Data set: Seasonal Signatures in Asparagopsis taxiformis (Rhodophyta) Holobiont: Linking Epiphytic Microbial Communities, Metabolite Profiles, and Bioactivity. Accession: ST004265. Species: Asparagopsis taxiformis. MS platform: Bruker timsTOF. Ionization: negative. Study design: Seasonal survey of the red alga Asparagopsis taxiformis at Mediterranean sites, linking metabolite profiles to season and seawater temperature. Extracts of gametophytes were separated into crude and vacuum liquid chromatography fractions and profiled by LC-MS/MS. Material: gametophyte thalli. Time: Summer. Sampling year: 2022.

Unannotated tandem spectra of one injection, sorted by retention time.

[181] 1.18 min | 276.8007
126.9054 = 100, 276.7982 = 57

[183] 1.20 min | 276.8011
126.9052 = 100, 276.7997 = 54

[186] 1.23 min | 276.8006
126.9054 = 100, 276.8007 = 56

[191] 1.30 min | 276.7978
126.9052 = 100, 188.9354 = 8, 276.8019 = 74

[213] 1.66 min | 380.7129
126.9047 = 100, 380.7123 = 7

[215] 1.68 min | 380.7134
126.9050 = 100, 380.7160 = 16

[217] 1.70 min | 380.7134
126.8669 = 4, 126.9054 = 100, 198.9126 = 5, 380.7122 = 11

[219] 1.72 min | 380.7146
126.8255 = 3, 126.9048 = 100, 380.7149 = 8

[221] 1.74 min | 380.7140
126.9053 = 100, 380.7145 = 16

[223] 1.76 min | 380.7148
126.9049 = 100, 380.7134 = 18

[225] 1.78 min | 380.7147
119.1148 = 2, 126.9050 = 100, 380.7147 = 10

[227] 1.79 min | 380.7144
126.9049 = 100, 380.7115 = 15

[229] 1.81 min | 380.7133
126.9050 = 100, 380.7146 = 17

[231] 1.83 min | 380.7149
126.9049 = 100, 380.7130 = 21

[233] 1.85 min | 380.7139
126.9047 = 100, 380.7154 = 11

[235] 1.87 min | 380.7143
126.9049 = 100, 380.7143 = 10

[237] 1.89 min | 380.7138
126.9049 = 100, 380.7147 = 15

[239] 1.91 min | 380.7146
126.9050 = 100, 380.7117 = 12

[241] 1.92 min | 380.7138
126.9046 = 100, 380.7154 = 12

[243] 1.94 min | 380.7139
126.9049 = 100, 380.7135 = 19

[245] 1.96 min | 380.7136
126.9050 = 100, 380.7128 = 12

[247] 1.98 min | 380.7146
126.9050 = 100, 380.7137 = 14

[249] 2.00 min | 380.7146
126.9045 = 100, 380.7154 = 13

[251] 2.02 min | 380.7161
126.9050 = 100, 380.7148 = 14

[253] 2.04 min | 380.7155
126.9052 = 100, 380.7152 = 16

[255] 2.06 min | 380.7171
126.9052 = 100, 380.7157 = 12

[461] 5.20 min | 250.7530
162.9579 = 74, 188.9416 = 100

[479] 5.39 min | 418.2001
118.0402 = 17, 148.0667 = 24, 163.0865 = 57, 165.1031 = 19, 188.0855 = 17, 190.0992 = 83, 310.1311 = 22, 418.1955 = 100

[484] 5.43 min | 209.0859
101.9747 = 51, 209.0854 = 100

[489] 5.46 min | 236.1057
236.1066 = 100

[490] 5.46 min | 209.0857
209.0823 = 100

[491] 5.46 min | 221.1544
156.9452 = 33, 221.1543 = 100

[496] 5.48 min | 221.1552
205.1185 = 26, 221.1542 = 100

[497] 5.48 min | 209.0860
209.0867 = 100

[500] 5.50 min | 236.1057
192.1141 = 100

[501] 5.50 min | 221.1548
221.1552 = 100

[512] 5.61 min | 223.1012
223.0998 = 100

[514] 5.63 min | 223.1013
156.9418 = 59, 223.1027 = 100

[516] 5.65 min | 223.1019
156.9413 = 35, 223.0993 = 100

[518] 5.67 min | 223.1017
156.9416 = 39, 223.0999 = 100

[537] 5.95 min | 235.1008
145.0689 = 100

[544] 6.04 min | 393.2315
126.9041 = 15, 265.1103 = 11, 358.9326 = 12, 393.2327 = 100

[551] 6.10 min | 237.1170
179.0370 = 22, 221.0681 = 25, 237.1162 = 100

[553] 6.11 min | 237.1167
219.8570 = 23, 237.1174 = 100

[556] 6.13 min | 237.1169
219.2861 = 54, 237.1143 = 100

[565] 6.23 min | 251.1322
188.9404 = 50, 251.1335 = 100

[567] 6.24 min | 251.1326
188.9410 = 12, 251.1331 = 100

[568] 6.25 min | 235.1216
177.0908 = 100, 203.0633 = 24, 207.1368 = 48, 220.0964 = 30

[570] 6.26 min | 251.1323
251.1325 = 100

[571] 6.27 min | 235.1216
177.0904 = 100, 179.0688 = 25, 192.1132 = 33, 218.0932 = 47

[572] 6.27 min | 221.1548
221.1560 = 100

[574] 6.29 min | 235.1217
218.0948 = 60, 235.1203 = 100

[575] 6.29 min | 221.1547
221.1544 = 100

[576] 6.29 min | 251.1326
188.9397 = 17, 251.1328 = 100

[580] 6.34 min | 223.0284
156.9459 = 100

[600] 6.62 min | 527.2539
225.0054 = 18, 527.2526 = 100

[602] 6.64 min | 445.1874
299.1349 = 100

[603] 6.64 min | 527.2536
126.9050 = 11, 527.2546 = 100

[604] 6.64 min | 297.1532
183.0119 = 19, 195.4542 = 14, 297.1557 = 100

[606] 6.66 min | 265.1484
265.1483 = 100

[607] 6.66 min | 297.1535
183.0125 = 10, 297.1542 = 100

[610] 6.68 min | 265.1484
265.1500 = 100

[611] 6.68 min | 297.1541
183.0127 = 37, 297.1525 = 100

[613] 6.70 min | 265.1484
265.1319 = 18, 265.1480 = 100

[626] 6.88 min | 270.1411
270.1401 = 100

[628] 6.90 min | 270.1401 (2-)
270.1408 = 100, 443.3199 = 18, 444.3204 = 4

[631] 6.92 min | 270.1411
270.1385 = 100, 270.6356 = 34

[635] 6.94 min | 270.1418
203.9004 = 28, 270.1417 = 100

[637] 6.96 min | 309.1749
309.1752 = 100

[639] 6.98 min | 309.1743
226.9018 = 11, 309.1743 = 100

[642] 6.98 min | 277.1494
277.1466 = 100

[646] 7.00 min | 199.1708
199.1676 = 100

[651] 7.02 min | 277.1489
277.1547 = 100

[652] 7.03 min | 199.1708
199.1711 = 100

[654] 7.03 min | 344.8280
126.9056 = 100, 344.8273 = 55

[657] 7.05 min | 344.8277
126.9054 = 100, 344.8272 = 23

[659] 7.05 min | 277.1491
277.1485 = 100

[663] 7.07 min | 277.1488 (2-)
159.0870 = 2, 277.1486 = 100, 278.6514 = 3, 457.3352 = 7, 458.3373 = 4, 459.3262 = 4, 494.0122 = 2

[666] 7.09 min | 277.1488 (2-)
217.1143 = 2, 218.0928 = 2, 224.4656 = 2, 274.1801 = 3, 277.1485 = 100, 278.6535 = 4, 279.1517 = 2, 457.3352 = 7, 458.3384 = 5, 462.8014 = 2, 501.0616 = 2

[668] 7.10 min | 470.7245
126.9059 = 44, 305.3890 = 30, 470.7237 = 100

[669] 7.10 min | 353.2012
114.0575 = 18, 124.7107 = 17, 291.1975 = 15, 353.2018 = 100

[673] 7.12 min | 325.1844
325.1837 = 100

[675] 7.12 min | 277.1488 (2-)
273.0573 = 2, 274.1811 = 3, 277.1484 = 100, 279.2332 = 2, 457.3370 = 12, 458.3377 = 2, 458.3697 = 3

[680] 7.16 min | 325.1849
183.0103 = 8, 325.1859 = 100

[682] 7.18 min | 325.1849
183.0121 = 10, 325.1844 = 100

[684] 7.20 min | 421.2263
421.2175 = 100, 421.2296 = 100

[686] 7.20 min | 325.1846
325.1851 = 100

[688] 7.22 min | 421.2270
126.9073 = 16, 421.2250 = 100

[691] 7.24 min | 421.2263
126.9041 = 25, 171.1366 = 20, 421.2300 = 100

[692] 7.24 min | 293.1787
221.1568 = 17, 293.1798 = 100

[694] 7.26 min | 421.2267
421.2259 = 100
